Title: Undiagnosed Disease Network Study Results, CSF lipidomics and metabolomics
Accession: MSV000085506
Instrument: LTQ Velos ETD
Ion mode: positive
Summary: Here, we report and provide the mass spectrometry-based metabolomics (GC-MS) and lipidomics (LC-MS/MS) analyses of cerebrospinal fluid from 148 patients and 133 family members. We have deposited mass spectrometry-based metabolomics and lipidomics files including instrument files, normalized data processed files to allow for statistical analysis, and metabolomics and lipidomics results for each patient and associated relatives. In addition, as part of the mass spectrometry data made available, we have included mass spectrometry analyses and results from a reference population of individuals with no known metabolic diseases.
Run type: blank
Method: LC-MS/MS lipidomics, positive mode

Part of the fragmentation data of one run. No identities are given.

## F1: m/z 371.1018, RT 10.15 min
285.010 [999] 266.999 [624] 355.070 [572] 281.052 [108] 299.062 [67] 149.045 [64] 268.979 [49] 339.038 [38]

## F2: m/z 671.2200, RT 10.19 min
653.290 [999] 611.156 [613] 613.240 [601] 654.704 [578] 608.494 [555] 539.229 [542] 219.252 [513] 551.243 [427] 449.235 [427] 586.333 [384] 635.229 [359] 650.953 [302] 627.112 [290] 558.247 [274]

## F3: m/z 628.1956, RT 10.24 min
371.127 [999] 593.197 [600] 223.112 [575] 445.048 [294] 611.198 [268] 355.167 [217] 415.324 [104] 610.178 [98] 225.048 [81] 207.111 [81] 241.062 [68] 410.292 [57] 591.642 [49] 411.274 [41]

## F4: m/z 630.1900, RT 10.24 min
373.146 [999] 595.244 [723] 371.054 [560] 223.108 [496] 372.153 [435] 594.101 [327] 612.908 [315] 225.025 [304] 614.338 [229] 567.145 [212] 206.945 [109] 208.077 [106] 354.950 [79] 569.357 [70]

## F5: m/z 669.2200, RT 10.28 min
651.348 [999] 611.075 [725] 609.148 [434] 633.351 [282] 660.136 [259] 600.983 [254] 427.093 [239] 157.188 [232] 583.993 [230] 567.345 [228] 624.825 [228] 539.103 [222] 443.339 [214] 581.492 [207]

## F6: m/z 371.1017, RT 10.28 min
285.010 [999] 266.999 [657] 355.070 [541] 281.051 [126] 149.045 [63] 299.062 [58] 268.978 [43] 339.038 [27] 167.056 [23]

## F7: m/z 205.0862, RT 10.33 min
149.045 [999] 187.194 [208] 177.196 [148] 147.061 [121] 161.177 [100] 159.070 [78] 121.107 [77] 163.993 [60] 111.139 [57] 163.116 [56] 145.071 [36] 109.101 [33] 135.125 [22] 182.160 [22]

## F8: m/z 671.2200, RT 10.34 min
653.362 [999] 611.376 [910] 586.089 [773] 613.273 [583] 627.267 [394] 654.504 [385] 635.251 [313] 595.364 [278] 612.574 [270] 541.499 [265] 499.422 [238] 483.471 [234] 528.313 [222] 571.452 [222]

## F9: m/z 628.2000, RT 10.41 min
611.412 [999] 610.160 [287] 415.305 [285] 543.184 [232] 568.129 [171] 570.156 [142] 583.447 [142] 565.135 [134] 593.019 [129] 584.255 [96] 383.161 [77] 482.495 [73] 571.006 [72] 592.104 [63]

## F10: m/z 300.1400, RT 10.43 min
283.210 [999] 282.252 [588] 241.074 [139] 169.121 [75] 204.209 [73] 281.256 [69] 237.011 [60] 167.933 [55] 255.214 [51] 239.172 [47] 239.968 [47] 196.070 [46] 258.270 [46] 254.219 [45]

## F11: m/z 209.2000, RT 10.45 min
191.085 [999] 148.985 [619] 167.084 [339] 139.135 [182] 151.126 [76] 153.152 [57] 165.969 [53] 163.183 [44] 181.137 [43] 173.189 [32] 113.121 [27]

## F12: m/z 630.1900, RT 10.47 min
612.358 [999] 544.961 [954] 570.123 [441] 595.201 [406] 572.103 [333] 613.343 [327] 587.344 [289] 611.355 [190] 594.002 [189] 567.133 [163] 542.403 [162] 540.362 [141] 329.237 [136] 411.407 [123]

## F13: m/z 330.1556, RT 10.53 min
313.190 [999] 270.300 [511] 312.347 [431] 207.253 [385] 295.176 [256] 269.178 [169] 245.130 [166] 253.177 [164] 268.262 [145] 186.232 [137] 267.266 [109] 213.144 [109] 130.128 [92] 249.160 [79]

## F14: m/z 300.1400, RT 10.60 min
283.199 [999] 282.175 [516] 239.921 [139] 240.967 [120] 254.168 [106] 264.084 [95] 259.137 [94] 199.980 [93] 242.038 [80] 212.120 [75] 265.254 [73] 243.151 [59] 258.186 [57] 272.128 [50]

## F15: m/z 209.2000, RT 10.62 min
191.103 [999] 149.077 [491] 167.072 [447] 139.130 [177] 151.173 [111] 166.173 [53] 113.119 [45] 153.202 [43] 137.090 [29] 192.114 [21] 180.219 [20]

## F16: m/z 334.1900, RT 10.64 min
317.218 [999] 316.120 [490] 115.137 [377] 113.130 [369] 171.074 [279] 98.983 [252] 299.166 [242] 109.033 [217] 149.095 [212] 167.069 [169] 275.018 [169] 169.056 [130] 274.108 [125] 271.207 [113]

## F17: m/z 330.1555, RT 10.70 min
330.155 [999] 313.137 [224] 312.158 [127] 270.163 [119] 207.097 [81] 186.187 [59] 253.125 [49] 272.255 [32] 293.758 [24] 270.951 [22] 256.138 [22] 169.113 [21] 267.060 [21] 273.144 [20]

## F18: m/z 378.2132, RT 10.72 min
360.304 [999] 361.266 [612] 318.105 [403] 320.193 [265] 318.943 [243] 115.095 [214] 101.108 [178] 334.089 [164] 113.089 [153] 338.005 [153] 321.086 [149] 333.231 [139] 157.153 [135] 292.892 [132]

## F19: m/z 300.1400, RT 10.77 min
283.149 [999] 282.232 [491] 240.088 [156] 254.162 [136] 242.112 [101] 243.115 [75] 241.277 [67] 121.163 [64] 184.136 [56] 258.216 [55] 212.152 [53] 291.678 [52] 151.099 [51] 143.089 [45]

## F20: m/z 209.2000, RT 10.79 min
191.067 [999] 149.104 [622] 167.152 [286] 139.183 [264] 151.063 [123] 100.088 [80] 153.068 [65] 135.181 [50] 181.183 [44] 177.195 [37] 192.088 [24] 145.090 [21]

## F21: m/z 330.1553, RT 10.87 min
313.144 [999] 270.161 [473] 312.086 [454] 207.137 [230] 186.169 [204] 169.080 [196] 272.303 [155] 244.968 [141] 271.167 [139] 267.243 [110] 295.152 [104] 256.271 [90] 293.956 [83] 285.251 [79]

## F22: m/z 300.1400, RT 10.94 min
300.139 [999] 283.140 [265] 282.143 [121] 240.120 [33] 255.197 [24] 254.267 [24] 265.194 [23] 237.208 [19] 226.183 [18] 241.189 [17] 259.226 [17] 255.944 [14] 258.065 [14] 202.145 [13]

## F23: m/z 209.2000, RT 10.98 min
191.057 [999] 149.089 [607] 167.174 [360] 139.165 [216] 151.162 [75] 163.208 [54] 181.132 [48] 177.154 [42] 135.127 [35] 166.207 [26] 133.140 [26] 97.136 [25] 192.223 [21] 121.148 [21]

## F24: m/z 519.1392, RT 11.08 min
281.051 [999] 299.062 [609] 149.045 [544] 415.037 [205] 344.976 [175] 147.066 [166] 326.966 [145] 341.019 [137] 221.085 [111] 167.056 [59] 359.031 [58] 225.042 [57] 223.065 [55] 239.097 [39]

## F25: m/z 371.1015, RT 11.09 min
285.010 [999] 355.070 [846] 266.999 [636] 281.052 [90] 149.045 [48] 299.063 [41] 339.038 [34] 268.978 [32]

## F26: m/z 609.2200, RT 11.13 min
591.222 [999] 592.345 [584] 549.172 [571] 551.248 [438] 573.180 [184] 535.261 [181] 469.307 [167] 509.282 [140] 524.267 [131] 564.355 [131] 590.337 [122] 449.301 [116] 566.244 [106] 425.066 [105]

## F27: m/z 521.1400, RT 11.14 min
505.070 [999] 283.058 [241] 281.058 [188] 282.139 [98] 299.003 [77] 301.092 [54] 503.232 [40] 300.130 [27] 417.068 [23]

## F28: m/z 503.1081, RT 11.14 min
281.052 [999] 149.045 [919] 299.062 [595] 415.038 [511] 147.066 [344] 344.977 [343] 326.966 [306] 221.085 [271] 341.019 [255] 359.030 [143] 167.056 [95] 239.095 [63] 399.007 [27]

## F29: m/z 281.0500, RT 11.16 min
263.145 [999] 207.060 [287] 245.218 [177] 221.185 [145] 206.159 [137] 235.133 [118] 223.109 [116] 262.135 [100] 205.196 [92] 239.226 [73] 123.136 [70] 264.238 [69] 193.135 [64] 267.013 [63]

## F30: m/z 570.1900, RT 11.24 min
521.147 [999] 373.121 [262] 553.486 [120] 520.450 [112] 371.137 [107] 372.212 [70] 552.530 [57] 535.242 [36] 512.310 [24]
